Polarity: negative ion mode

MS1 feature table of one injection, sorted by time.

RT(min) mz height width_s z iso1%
16.88 1098.763 2.6e1 3 - -
16.88 123.901 1.7e1 3 - -
16.89 1078.767 4.8e1 9 - -
16.89 939.687 4.8e1 13 - -
16.89 847.608 3.6e1 9 - -
16.89 1092.746 3.0e1 3 - -
16.89 891.673 2.9e1 12 - -
16.89 1109.790 2.6e1 14 - -
16.89 987.675 2.2e1 4 - -
16.89 433.333 2.1e1 4 - -
16.89 975.709 2.0e1 7 - -
16.90 805.599 5.6e1 10 - -
16.90 921.656 4.8e1 6 - -
16.90 797.603 4.2e1 7 - -
16.90 1037.741 3.4e1 6 - -
16.90 1080.767 2.8e1 6 - -
16.90 755.565 2.8e1 5 - -
16.90 747.604 2.5e1 7 - -
16.90 712.504 3.8e1 7 - -
16.90 912.672 3.1e1 6 - -
16.90 144.921 3.0e1 6 - -
16.90 729.492 2.5e1 3 - -
16.90 1034.731 2.3e1 5 - -
16.90 1138.825 1.6e1 6 - -
16.91 978.733 2.8e1 6 - -
16.91 118.901 2.8e1 18 - -
16.91 907.667 2.4e1 4 - -
16.91 1075.751 1.6e1 4 - -
16.93 817.605 3.9e1 4 - -
16.93 667.495 2.9e1 5 - -
16.94 775.617 2.1e1 6 - -
16.95 406.266 4.2e1 4 - -
16.95 1105.776 2.7e1 6 - -
16.95 992.724 2.4e1 4 - -
16.95 832.593 4.5e1 6 - -
16.95 1037.720 3.8e1 4 - -
16.95 909.652 2.3e1 4 - -
16.96 695.507 4.3e1 4 - -
16.96 963.684 2.4e1 6 - -
16.97 1080.765 2.2e1 5 - -
16.97 1177.826 1.7e1 3 - -
16.99 680.402 2.3e1 3 - -
16.99 628.433 1.9e1 4 - -
16.99 1151.831 1.7e1 6 - -
17.00 339.199 2.0e1 6 - -
17.00 711.490 5.7e1 4 - -
17.00 1098.761 2.9e1 5 - -
17.00 898.657 2.5e1 3 - -
17.00 1169.798 2.2e1 4 - -
17.00 851.632 1.8e1 3 - -
17.01 714.503 4.8e1 8 - -
17.01 833.636 3.4e1 7 - -
17.01 677.509 2.8e1 4 - -
17.01 1083.766 1.5e1 5 - -
17.02 627.445 4.8e1 9 - -
17.02 695.529 3.8e1 7 - -
17.02 153.870 2.7e1 6 - -
17.03 805.601 5.1e1 3 1 69
17.03 691.559 3.1e1 5 - -
17.03 1009.753 2.9e1 6 - -
17.03 601.395 2.5e1 5 - -
17.03 995.706 2.5e1 3 1 99
17.03 713.173 2.3e1 4 - -
17.04 1121.822 5.4e1 5 - -
17.04 1019.726 5.1e1 12 - -
17.04 884.667 4.7e1 9 - -
17.04 799.586 4.6e1 5 - -
17.04 574.436 3.9e1 10 - -
17.04 1023.740 3.6e1 4 - -
17.04 395.256 2.4e1 7 - -
17.04 628.168 2.0e1 3 - -
17.05 912.675 5.3e1 3 - -
17.05 817.604 4.6e1 6 - -
17.05 1097.760 4.4e1 9 - -
17.05 977.707 4.3e1 3 - -
17.05 613.429 3.9e1 4 - -
17.05 1091.776 3.6e1 8 1 94
17.05 952.668 2.9e1 4 - -
17.05 839.607 2.7e1 5 - -
17.05 742.527 2.5e1 4 - -
17.05 155.866 1.6e1 7 - -
17.06 872.664 5.1e1 9 - -
17.06 117.922 4.9e1 30 - -
17.06 939.686 4.8e1 7 1 92
17.06 958.724 4.5e1 5 1 92
17.06 590.200 4.1e1 3 - -
17.06 509.338 3.9e1 4 - -
17.06 1105.786 3.9e1 5 - -
17.06 791.623 2.9e1 3 - -
17.06 1137.822 2.7e1 6 - -
17.06 511.347 2.2e1 4 - -
17.06 795.590 5.2e1 5 - -
17.06 653.489 3.6e1 3 - -
17.06 796.609 3.3e1 3 - -
17.06 726.547 3.2e1 4 - -
17.06 909.682 3.1e1 5 - -
17.06 1134.814 2.9e1 6 - -
17.06 1061.759 2.8e1 5 - -
17.06 938.674 2.6e1 5 - -
17.06 879.637 2.1e1 10 - -
17.06 980.708 1.9e1 9 - -
17.06 153.866 1.9e1 7 - -
17.07 947.665 3.9e1 15 - -
17.07 199.854 3.0e1 7 - -
17.07 1111.788 1.8e1 4 - -
17.07 492.107 1.7e1 11 - -
17.07 761.627 1.6e1 4 - -
17.08 234.822 3.0e1 2 - -
17.08 201.852 1.6e1 4 - -
17.08 1015.699 1.6e1 4 - -
17.09 1050.762 5.6e1 8 - -
17.09 1080.770 2.8e1 3 - -
17.09 1170.822 2.6e1 4 - -
17.09 992.700 2.1e1 4 - -
17.10 1179.821 3.7e1 8 - -
17.10 978.715 3.3e1 6 - -
17.10 1135.796 3.1e1 6 - -
17.10 614.443 2.2e1 3 - -
17.11 957.722 5.4e1 12 - -
17.11 1022.749 5.4e1 9 - -
17.11 923.646 5.3e1 8 1 59
17.11 912.695 5.2e1 5 - -
17.11 1051.750 3.9e1 3 - -
17.11 1092.794 2.8e1 8 - -
17.11 178.844 2.2e1 4 - -
17.11 486.294 1.9e1 5 - -
17.11 801.593 3.7e1 3 - -
17.11 1062.748 3.3e1 7 - -
17.11 1099.778 2.5e1 9 - -
17.11 976.721 1.8e1 4 - -
17.12 144.921 4.7e1 8 - -
17.12 933.681 4.4e1 5 - -
17.12 1020.733 4.2e1 7 - -
17.12 993.724 3.5e1 4 - -
17.12 914.694 3.4e1 11 - -
17.12 611.428 2.9e1 3 - -
17.13 874.666 5.2e1 8 - -
17.13 199.850 4.1e1 4 - -
17.13 949.680 2.5e1 2 - -
17.14 1097.774 4.7e1 3 - -
17.14 905.657 3.7e1 5 - -
17.14 759.616 3.0e1 6 - -
17.14 132.899 2.6e1 9 - -
17.14 581.254 2.1e1 5 - -
17.14 201.808 1.8e1 7 - -
17.15 117.922 5.3e1 9 - -
17.15 681.507 4.8e1 5 - -
17.15 701.509 4.8e1 6 - -
17.15 234.818 4.4e1 8 - -
17.15 775.570 4.3e1 5 - -
17.15 815.605 4.1e1 4 - -
17.15 940.671 3.4e1 6 - -
17.15 1135.815 3.0e1 4 - -
17.15 709.537 2.7e1 4 - -
17.15 948.667 2.1e1 6 - -
17.16 1091.764 4.3e1 9 - -
17.16 1067.795 3.7e1 4 - -
17.17 485.280 4.4e1 5 - -
17.17 796.594 3.6e1 6 - -
17.17 137.892 2.5e1 7 - -
17.17 1105.817 2.5e1 2 - -
17.17 1119.817 2.1e1 4 - -
17.17 1171.828 2.0e1 3 - -
17.17 1179.845 5.3e1 13 - -
17.17 861.634 4.3e1 6 - -
17.17 926.714 4.3e1 5 - -
17.17 958.720 4.3e1 3 - -
17.17 890.672 3.9e1 4 - -
17.17 798.587 2.6e1 5 - -
17.17 1024.736 1.7e1 4 - -
17.18 1102.745 2.5e1 4 - -
17.18 1061.742 2.4e1 3 - -
17.18 936.663 2.4e1 3 - -
17.18 965.678 2.3e1 4 - -
17.18 870.654 2.0e1 4 - -
17.19 1005.727 5.7e1 3 1 62
17.19 945.684 4.6e1 9 - -
17.19 1022.729 4.0e1 4 - -
17.19 164.837 3.6e1 41 - -
17.19 1020.747 3.2e1 6 - -
17.20 349.237 4.7e1 7 - -
17.20 955.688 3.3e1 12 - -
17.20 493.341 1.9e1 4 - -
17.21 977.710 3.3e1 5 - -
17.21 523.335 3.1e1 4 - -
17.21 236.817 2.3e1 3 - -
17.22 1008.740 4.3e1 8 - -
17.22 989.696 2.9e1 3 - -
17.22 898.661 2.6e1 4 - -
17.22 172.835 1.7e1 3 - -
17.22 781.619 4.4e1 6 - -
17.22 923.657 3.6e1 5 - -
17.22 941.673 3.4e1 4 - -
17.22 1105.798 3.3e1 4 1 78
17.22 721.494 2.7e1 6 - -
17.22 763.570 2.4e1 5 - -
17.23 1019.743 4.7e1 4 - -
17.23 1121.839 4.5e1 12 - -
17.23 686.510 4.3e1 4 - -
17.23 832.619 2.9e1 5 - -
